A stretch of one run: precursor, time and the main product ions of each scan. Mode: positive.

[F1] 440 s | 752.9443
      mass  Rel. Int.
=====================
   263.139         24
   360.192        100
   361.195         22
   459.260          5
   752.942         15

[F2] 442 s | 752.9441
      mass  Rel. Int.
=====================
   263.139         24
   360.192        100
   361.195         22
   459.260          5
   752.942         15

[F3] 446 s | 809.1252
      mass  Rel. Int.
=====================
    70.065          5
   245.113         17
   263.140         18
   360.192        100
   361.195         19
   459.261          4
   809.124         14

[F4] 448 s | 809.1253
      mass  Rel. Int.
=====================
    70.065          6
   245.113         34
   263.140         20
   264.142          4
   360.192        100
   361.195         21
   459.260          4
   583.324          6
   809.123         23

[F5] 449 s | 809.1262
      mass  Rel. Int.
=====================
    70.065         10
   197.129          5
   245.114         64
   246.117          8
   263.139         24
   296.198          5
   342.180          6
   360.192        100
   361.196         24
   455.266          5
   566.330          8
   583.324          8
   799.471          6
   809.123         44

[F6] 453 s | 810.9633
      mass  Rel. Int.
=====================
    70.065         11
   197.129          7
   245.113        100
   246.116         13
   263.140          8
   342.182          9
   360.192         43
   361.196          9
   566.329         10
   583.324         13
   808.789         32
   809.124         62
   809.459         45
   810.958          8

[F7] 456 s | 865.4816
      mass  Rel. Int.
=====================
    70.065          4
   245.114          9
   263.139         17
   360.192        100
   361.195         20
   865.480         21

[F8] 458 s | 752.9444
      mass  Rel. Int.
=====================
    70.065          6
   263.139         24
   264.142          4
   360.191        100
   361.195         19
   752.941         17

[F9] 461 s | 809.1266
      mass  Rel. Int.
=====================
    70.065         13
   197.128          6
   245.113        100
   246.116         13
   263.138          5
   296.197          6
   342.181          7
   360.192         21
   455.265          6
   566.329         10
   583.323         13
   799.467          5
   799.969          6
   809.123         61

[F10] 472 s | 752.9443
      mass  Rel. Int.
=====================
    70.065         13
   126.054          4
   169.134          5
   183.148          5
   195.112          5
   197.128          6
   211.146          6
   229.154         16
   244.130         16
   263.139         43
   264.142          7
   360.192        100
   361.195         19
   752.938         19

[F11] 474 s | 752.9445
      mass  Rel. Int.
=====================
    70.065          9
   169.132          5
   183.149          5
   211.145          6
   229.155         17
   244.130         10
   245.114          8
   263.139         31
   264.141          5
   360.192        100
   361.194         20
   752.941         27

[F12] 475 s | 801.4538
      mass  Rel. Int.
=====================
    70.065         10
    72.080          4
   197.128          5
   229.154          8
   244.129          5
   263.139         20
   308.196          4
   360.192        100
   361.197         20
   459.260          5
   696.398         10
   696.900          7
   801.448         17

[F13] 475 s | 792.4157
      mass  Rel. Int.
=====================
    70.065          9
    72.080          5
   206.128          4
   229.154         17
   244.165          6
   245.115          8
   263.139         29
   344.181         18
   353.196          5
   360.192        100
   361.195         18
   383.228          6
   789.434          5
   792.413         52

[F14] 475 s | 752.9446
      mass  Rel. Int.
=====================
    70.065         14
   211.143          6
   229.155         24
   244.129         14
   263.138         41
   264.143          5
   360.192        100
   361.196         24
   752.941         24

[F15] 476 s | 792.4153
      mass  Rel. Int.
=====================
    70.065         10
   229.155         20
   230.114          4
   244.127          5
   245.117          8
   263.139         30
   344.181         18
   353.198          5
   360.192        100
   361.195         22
   383.228          9
   588.302          6
   790.411         13
   792.411         58

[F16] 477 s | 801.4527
      mass  Rel. Int.
=====================
    70.065          5
   263.139         25
   360.192        100
   361.195         21
   459.259          4
   696.401          8
   696.901          8
   801.450         18

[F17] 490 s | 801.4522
      mass  Rel. Int.
=====================
    70.065          9
    72.081          4
   215.141          4
   229.156         12
   245.115          5
   263.139         28
   360.192        100
   361.195         22
   362.196          5
   696.401         11
   696.903          9
   801.450         22

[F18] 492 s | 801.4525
      mass  Rel. Int.
=====================
    70.065          8
   116.071          4
   229.154         20
   245.115          9
   263.139         26
   344.181          4
   360.192        100
   361.195         16
   409.245          5
   696.401          8
   696.901          6
   799.794          6
   801.449         21

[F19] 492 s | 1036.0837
      mass  Rel. Int.
=====================
   227.103          9
   245.113         98
   246.115          8
   344.182         57
   345.184         11
   360.191          8
   455.266         10
   583.324         22
   584.328          7
   827.430         17
   926.500          9
  1032.609         13
  1033.615          7
  1036.083        100

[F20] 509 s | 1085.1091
      mass  Rel. Int.
=====================
   227.103          9
   229.156          6
   308.199          5
   344.182         74
   345.185         14
   360.192          9
   409.244          4
   472.240          5
   583.324         11
   926.498         14
   927.500          9
  1032.607          9
  1083.551         17
  1085.106        100

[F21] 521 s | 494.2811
      mass  Rel. Int.
=====================
    70.065          5
   190.134        100
   191.137         10
   229.155         25
   238.138         18
   266.132         71
   267.136         14

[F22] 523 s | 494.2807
      mass  Rel. Int.
=====================
    70.065          4
   190.134        100
   191.137         15
   229.155         25
   238.138         14
   266.132         62
   267.135         10

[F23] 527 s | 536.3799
      mass  Rel. Int.
=====================
    70.066          5
   106.026         30
   110.058          5
   134.057         13
   177.112         15
   209.102         18
   221.125         29
   264.180         14
   265.189         57
   266.192          5
   294.179        100
   295.183         14
   296.193          8

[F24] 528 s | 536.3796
      mass  Rel. Int.
=====================
    70.065          4
   106.026         36
   120.043          5
   134.058         11
   177.113         20
   209.102         18
   221.126         32
   264.181         16
   265.189         66
   266.192          7
   294.179        100
   295.182         15
   296.194          7

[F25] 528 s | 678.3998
      mass  Rel. Int.
=====================
    70.065         26
   178.134         34
   183.150          7
   206.128         31
   217.135         19
   229.155        100
   230.160         14
   245.130          6
   473.277         29
   474.278          6
   678.397         34

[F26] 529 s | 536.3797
      mass  Rel. Int.
=====================
   106.026         25
   110.057          4
   134.057         15
   177.112         14
   209.101         14
   221.126         31
   264.181         11
   265.188         62
   266.193          7
   294.179        100
   295.182         15
   296.194          6

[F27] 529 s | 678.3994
      mass  Rel. Int.
=====================
    70.065         20
   116.071          4
   120.080          4
   178.134         39
   183.149          5
   206.129         26
   217.133         21
   229.154        100
   230.158         14
   245.129          9
   473.277         22
   474.277          7
   678.397         42

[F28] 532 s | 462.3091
      mass  Rel. Int.
=====================
    70.065         15
   206.165        100
   207.168         13
   229.155         26
   234.160         54
   235.163          6
   270.161         12
   298.155          5

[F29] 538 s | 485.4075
      mass  Rel. Int.
=====================
    83.073          9
    99.092         74
   100.075          6
   100.097          5
   127.111          5
   183.148          7
   207.186          6
   225.196         23
   226.204         35
   243.207        100
   244.210         14

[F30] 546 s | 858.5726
      mass  Rel. Int.
=====================
   312.160         43
   330.170         27
   348.181          8
   384.205          9
   397.212         13
   399.228          7
   411.227          6
   468.299          6
   512.312         43
   513.316         10
   555.367         26
   556.370          7
   585.364        100
   586.368         31

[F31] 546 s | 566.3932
      mass  Rel. Int.
=====================
    95.034          4
   157.146          9
   179.128         22
   211.118         12
   223.142         21
   244.214         26
   266.196         10
   296.194        100
   297.197          9
   312.160          5

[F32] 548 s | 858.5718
      mass  Rel. Int.
=====================
   312.161         75
   313.164         16
   330.172         53
   384.206         24
   397.214         37
   399.229         17
   411.229         15
   468.301         23
   512.314        100
   513.317         34
   555.369         51
   556.372         14
   585.365         52
   586.368         16

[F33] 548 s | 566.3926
      mass  Rel. Int.
=====================
    95.034          5
   157.146          9
   179.128         23
   211.118         13
   223.142         23
   244.215         25
   266.197         10
   296.194        100
   297.197          8
   312.160          5

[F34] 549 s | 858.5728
      mass  Rel. Int.
=====================
   312.159         42
   313.163          6
   330.169         29
   348.180          9
   384.204          7
   397.212         13
   399.228          6
   512.312         41
   513.315          9
   555.367         24
   556.369          8
   585.364        100
   586.367         30
   587.370          6

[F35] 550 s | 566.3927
      mass  Rel. Int.
=====================
    95.034          5
   157.146          6
   179.128         24
   211.118         13
   223.142         22
   244.215         19
   266.196         11
   296.194        100
   297.197          8

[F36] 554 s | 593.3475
      mass  Rel. Int.
=====================
    70.065         16
   126.055          4
   206.165         46
   207.169          6
   234.160         11
   263.139         51
   264.141          7
   360.191        100
   361.195         20

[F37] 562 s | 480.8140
      mass  Rel. Int.
=====================
   157.145         14
   208.107         19
   212.200         12
   217.112         59
   244.214         50
   251.141          8
   313.203        100
   313.704         38
   322.207         12
   344.208         47
   344.709         19
   353.213          9
   414.205         29
   432.216         24

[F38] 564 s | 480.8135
      mass  Rel. Int.
=====================
   157.146         11
   208.107         23
   212.200          9
   217.113         58
   244.214         42
   313.202        100
   313.704         33
   314.205         10
   322.208          8
   344.209         37
   344.710         18
   353.215          7
   414.205         25
   432.216         22

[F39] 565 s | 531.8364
      mass  Rel. Int.
=====================
    86.096          4
   113.107          8
   132.101          7
   157.146          5
   240.219          5
   244.215         16
   257.222         18
   258.207         13
   395.233        100
   395.734         48
   396.235         14
   404.239         54
   404.740         29
   405.240          7

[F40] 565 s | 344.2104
      mass  Rel. Int.
=====================
   208.108         20
   209.100          6
   217.114         49
   313.203        100
   313.704         43
   322.209         12

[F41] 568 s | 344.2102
      mass  Rel. Int.
=====================
   208.108         20
   209.100         10
   212.199          7
   217.114         57
   313.204        100
   313.706         35
   314.205         10
   322.208         10
   330.148         14

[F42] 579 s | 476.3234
      mass  Rel. Int.
=====================
    70.065          4
   152.117          5
   164.117          8
   220.181        100
   221.184         14
   229.154         16
   248.176         56
   249.179          7

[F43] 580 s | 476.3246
      mass  Rel. Int.
=====================
   164.118          8
   220.181        100
   221.185         10
   229.154         15
   248.175         50
   249.178          9

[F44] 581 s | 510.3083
      mass  Rel. Int.
=====================
   229.154         20
   254.165        100
   255.168         20
   282.160         44
   283.163          7
   296.194          5

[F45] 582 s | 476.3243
      mass  Rel. Int.
=====================
   164.118          6
   220.181        100
   221.184         13
   229.154         15
   248.176         50
   249.178          9

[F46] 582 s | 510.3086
      mass  Rel. Int.
=====================
    70.065          4
   229.155         19
   230.158          4
   254.165        100
   255.169         20
   282.160         50
   283.162         12

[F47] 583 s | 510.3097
      mass  Rel. Int.
=====================
   229.154         19
   254.165        100
   255.168         18
   282.161         47
   283.162          8

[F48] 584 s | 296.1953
      mass  Rel. Int.
=====================
    95.034         30
   108.042         23
   110.058          9
   122.058         19
   150.089          7
   179.128         87
   180.133         14
   194.114          7
   211.118         56
   212.122          7
   223.142        100
   224.145         10
   266.197         41
   296.194         56

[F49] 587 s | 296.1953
      mass  Rel. Int.
=====================
    95.034         22
   108.042         21
   122.058         15
   150.089          7
   179.128        100
   180.132          8
   194.115          8
   211.118         61
   212.121          7
   223.142         78
   224.146         10
   234.183          6
   266.197         39
   296.195         46

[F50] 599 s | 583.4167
      mass  Rel. Int.
=====================
    95.034         21
   108.042         14
   122.057          9
   179.128         41
   211.119         26
   223.142         62
   266.196         12
   280.212          7
   296.195         98
   297.199         14
   310.210        100
   311.214         14
   312.161          6
   555.365          8

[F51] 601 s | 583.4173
      mass  Rel. Int.
=====================
    95.034         22
   108.042         16
   122.057         11
   179.128         43
   180.132          5
   211.117         29
   223.142         67
   224.144          6
   266.196         10
   280.212          8
   296.194         96
   297.197         12
   310.210        100
   311.212         13

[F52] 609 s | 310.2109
      mass  Rel. Int.
=====================
    95.034         48
   108.042         34
   122.057         26
   150.089         10
   179.128         83
   180.130         10
   193.143         25
   211.117         54
   223.141        100
   224.145          9
   225.133         19
   237.157         20
   280.212         36
   310.210         74

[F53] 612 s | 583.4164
      mass  Rel. Int.
=====================
    95.034         23
   108.042         16
   122.058          8
   179.128         39
   193.144         11
   211.118         19
   223.141         51
   237.157         17
   266.196         11
   280.211          7
   296.194         88
   297.198         16
   310.210        100
   311.213         16

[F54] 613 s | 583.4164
      mass  Rel. Int.
=====================
    95.034         21
   108.042         13
   179.128         24
   193.143         13
   211.118         12
   223.142         40
   225.135          8
   237.157         19
   266.197         10
   280.213          8
   296.194        100
   297.197         16
   310.210         97
   311.213         13

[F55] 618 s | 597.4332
      mass  Rel. Int.
=====================
    95.034         12
   108.042          7
   179.127         11
   193.144         12
   211.118          7
   223.142         22
   225.134          8
   237.157         18
   280.212         11
   296.194         16
   310.209        100
   311.213         15
   322.210         10
   569.382          8

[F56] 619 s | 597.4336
      mass  Rel. Int.
=====================
    95.034         16
   108.041         11
   179.128         19
   193.143         15
   211.117         11
   223.140         25
   225.133         11
   237.158         16
   296.194         17
   310.210        100
   311.213         19
   322.211         12
   324.225          7
   569.381          7

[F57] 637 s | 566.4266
      mass  Rel. Int.
=====================
    95.034         10
   108.042          8
   150.089          4
   179.128         21
   211.118         14
   223.142         35
   266.196          8
   293.220         96
   294.223         34
   295.226          4
   296.194        100
   297.197         14

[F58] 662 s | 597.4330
      mass  Rel. Int.
=====================
    95.034         22
   108.042         14
   122.057          9
   179.128         20
   207.159         17
   211.118         12
   223.142         35
   239.149         10
   251.173         32
   266.197          9
   296.194        100
   297.198         18
   324.225         98
   325.229         18

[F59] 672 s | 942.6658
      mass  Rel. Int.
=====================
   300.111          6
   340.191         42
   341.195          8
   358.202         26
   376.212          5
   412.236          9
   425.243          9
   568.374         30
   569.377          8
   611.429         19
   612.432          7
   641.426        100
   642.430         33
   643.432          5

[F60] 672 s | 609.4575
      mass  Rel. Int.
=====================
    95.034         12
   108.042          7
   178.120          6
   207.159         21
   239.149         17
   251.173         37
   272.246         14
   294.228          9
   307.236          7
   308.220         83
   309.224         11
   310.209          9
   324.226        100
   325.229         16

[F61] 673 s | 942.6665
      mass  Rel. Int.
=====================
   300.111          9
   340.191         44
   341.194          8
   358.202         23
   412.236          7
   425.244          8
   427.260          4
   568.375         30
   569.378          9
   611.431         20
   612.435          6
   641.428        100
   642.431         35
   643.433          6

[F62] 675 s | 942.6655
      mass  Rel. Int.
=====================
   300.112          6
   340.192         40
   341.195          6
   358.203         26
   359.205          4
   412.238          8
   425.245         10
   568.376         33
   569.380         10
   611.432         21
   612.434          7
   641.429        100
   642.433         35
   643.437          6

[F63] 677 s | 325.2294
      mass  Rel. Int.
=====================
    95.034         34
   108.041         25
   110.057         11
   122.057         25
   150.088          9
   164.104          9
   178.120         12
   207.158         95
   208.163         15
   239.148         66
   251.172        100
   252.175         13
   294.227         38
   325.228         13

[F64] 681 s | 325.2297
      mass  Rel. Int.
=====================
    95.034         36
   108.042         24
   122.057         20
   150.089          9
   178.121         10
   207.159         96
   208.163         15
   222.145          9
   239.149         66
   251.173        100
   252.175         12
   294.228         37
   295.232          8
   325.229         10

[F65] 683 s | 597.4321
      mass  Rel. Int.
=====================
    95.034         23
   108.041         17
   122.057         14
   179.128         24
   207.159         20
   211.118         18
   223.141         27
   239.150         14
   251.173         46
   266.197         10
   296.194        100
   297.198         12
   324.225         98
   325.229         16

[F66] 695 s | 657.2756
      mass  Rel. Int.
=====================
   609.271          5
   610.279         61
   611.283         21
   612.287          4
   657.274        100

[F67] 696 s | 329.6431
      mass  Rel. Int.
=====================
   209.108         36
   215.107         31
   216.115        100
   223.122         19
   230.113         17
   238.110         26
   239.118         57
   245.118         62
   246.124         65
   275.128         23
   288.129         30
   299.130         48
   305.139         17
   311.129         71

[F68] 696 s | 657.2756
      mass  Rel. Int.
=====================
   595.257          3
   596.258          2
   609.270          6
   610.278         53
   611.282         18
   612.284          4
   657.273        100

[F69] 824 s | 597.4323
      mass  Rel. Int.
=====================
    95.034         69
   108.042         35
   110.057         17
   122.057         20
   179.128         75
   207.159         69
   211.118         35
   223.141         88
   239.148         32
   251.172        100
   266.196         23
   294.229         19
   296.195         85
   324.225         79

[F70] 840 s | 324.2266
      mass  Rel. Int.
=====================
    95.034         45
   108.042         21
   178.120         14
   186.222        100
   207.160         96
   239.149         75
   251.173         86
   294.227         40
   295.230         17
   324.225         65

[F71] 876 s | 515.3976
      mass  Rel. Int.
=====================
    95.086          5
   112.028         26
   131.001         14
   223.049         18
   231.143         39
   240.150          6
   295.195         17
   313.205         13
   331.217          7
   350.258        100
   350.760         37
   351.261         13
   387.242         15
   515.396         36

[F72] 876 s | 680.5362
      mass  Rel. Int.
=====================
   231.143         14
   350.258         78
   350.760         32
   351.260          9
   353.266        100
   354.270         19
   515.396         37
   515.898         24
   516.399          8

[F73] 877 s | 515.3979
      mass  Rel. Int.
=====================
    95.085          5
   112.028         26
   131.002         11
   223.049         23
   231.143         37
   240.148          5
   295.194         17
   313.204         12
   331.216          6
   350.257        100
   350.759         40
   351.261         11
   387.242         20
   515.395         34

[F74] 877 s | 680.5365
      mass  Rel. Int.
=====================
   231.143         13
   350.258         78
   350.759         33
   351.260          8
   353.266        100
   354.269         17
   515.396         33
   515.898         22
   516.399          8

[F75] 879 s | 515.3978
      mass  Rel. Int.
=====================
    85.101          5
    95.085          5
   112.028         28
   131.001         13
   223.048         21
   231.143         36
   295.194         17
   313.204         12
   331.215          6
   350.257        100
   350.759         37
   351.259          9
   387.241         16
   515.395         34

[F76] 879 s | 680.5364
      mass  Rel. Int.
=====================
   231.143         13
   350.257         80
   350.759         34
   351.260          8
   353.266        100
   354.269         18
   515.395         34
   515.897         21
   516.398          8

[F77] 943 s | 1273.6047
      mass  Rel. Int.
=====================
   581.242         37
   582.245         11
   637.304        100
   638.308         37
   639.310          6
  1273.601         63

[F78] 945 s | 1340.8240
      mass  Rel. Int.
=====================
   563.502        100
   564.505         41
   565.511          7
   704.520         53
   705.525         21
   706.528          4
  1340.818         29

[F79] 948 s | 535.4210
      mass  Rel. Int.
=====================
    95.034          5
   164.105         13
   192.135          5
   220.167         13
   265.189        100
   266.193         11
   293.220         97
   294.223         17

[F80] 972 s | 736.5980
      mass  Rel. Int.
=====================
   245.159          4
   378.290         34
   378.791         16
   379.292          4
   381.298        100
   382.301         19
   557.444         16
   557.945         12
   558.448          4
   563.504         13
   564.509          5

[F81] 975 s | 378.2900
      mass  Rel. Int.
=====================
    95.086          4
   112.028         13
   112.992          5
   131.002         30
   149.012          7
   223.050          7
   245.158          6
   267.268          9
   323.225         20
   341.236         17
   341.305         12
   342.308          5
   359.247          7
   378.289        100

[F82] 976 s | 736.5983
      mass  Rel. Int.
=====================
   378.289         32
   378.791         16
   379.292          4
   381.297        100
   382.301         20
   557.442         18
   557.943         15
   558.445          5
   563.503         15
   564.506          6

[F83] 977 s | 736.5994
      mass  Rel. Int.
=====================
   378.290         28
   378.791         14
   381.298        100
   382.302         18
   557.443         15
   557.944         10
   558.446          4
   563.503         18
   564.508          7

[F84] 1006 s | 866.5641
      mass  Rel. Int.
=====================
   212.201          7
   234.183          4
   283.120          8
   326.175         11
   356.174         31
   357.177          6
   425.231         10
   443.244          6
   611.367         11
   612.372          3
   680.427         19
   793.508          6
   864.544          6
   866.562        100

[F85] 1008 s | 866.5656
      mass  Rel. Int.
=====================
   212.202          8
   234.183          4
   283.120          9
   326.175          9
   356.174         30
   357.176          4
   425.231         14
   443.241          6
   611.369         13
   612.371          4
   680.425         18
   681.428          7
   793.508          6
   866.562        100

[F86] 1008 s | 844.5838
      mass  Rel. Int.
=====================
   212.201         20
   316.181        100
   317.185         13
   334.191         27
   335.194          4
   385.239          7
   403.250          8
   571.375         98
   572.378         27
   573.381          4

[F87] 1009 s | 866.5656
      mass  Rel. Int.
=====================
   212.201          7
   283.122          8
   326.176         11
   356.174         32
   357.177          3
   425.232         12
   443.242          8
   520.305          3
   593.359          4
   611.370         12
   680.426         17
   681.430          5
   793.510          6
   866.563        100

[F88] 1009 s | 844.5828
      mass  Rel. Int.
=====================
   212.201         18
   316.181        100
   317.185         14
   334.192         25
   385.240          7
   403.251          6
   571.376         92
   572.378         27
   573.382          4

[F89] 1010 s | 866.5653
      mass  Rel. Int.
=====================
   212.201          8
   234.183          3
   283.121          9
   326.176         11
   356.174         32
   357.178          5
   425.232         13
   443.242          7
   611.368         12
   612.372          4
   680.427         17
   681.430          6
   793.511          5
   866.562        100

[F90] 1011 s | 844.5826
      mass  Rel. Int.
=====================
   212.202         33
   213.205          5
   254.171          5
   272.181          8
   290.192          4
   316.182        100
   317.186         31
   334.193         29
   360.184          8
   385.241         24
   386.243          5
   403.251         12
   571.378         68
   572.381         21

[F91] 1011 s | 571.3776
      mass  Rel. Int.
=====================
   127.111         12
   144.138          9
   186.107          7
   204.117          6
   212.201         28
   222.128          8
   254.170         13
   272.181         10
   296.195         10
   316.181         42
   317.184          7
   334.191         14
   403.249          7
   571.376        100

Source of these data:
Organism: Burkholderia
Acquired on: impact
Preparation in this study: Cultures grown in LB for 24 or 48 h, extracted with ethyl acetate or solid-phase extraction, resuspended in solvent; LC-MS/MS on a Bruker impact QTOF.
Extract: solid-phase extraction
Strain: Burkholderia cenocepacia K56-2
Genotype: wild type
Medium: LB
Study: Burkholderia trimethoprim LB
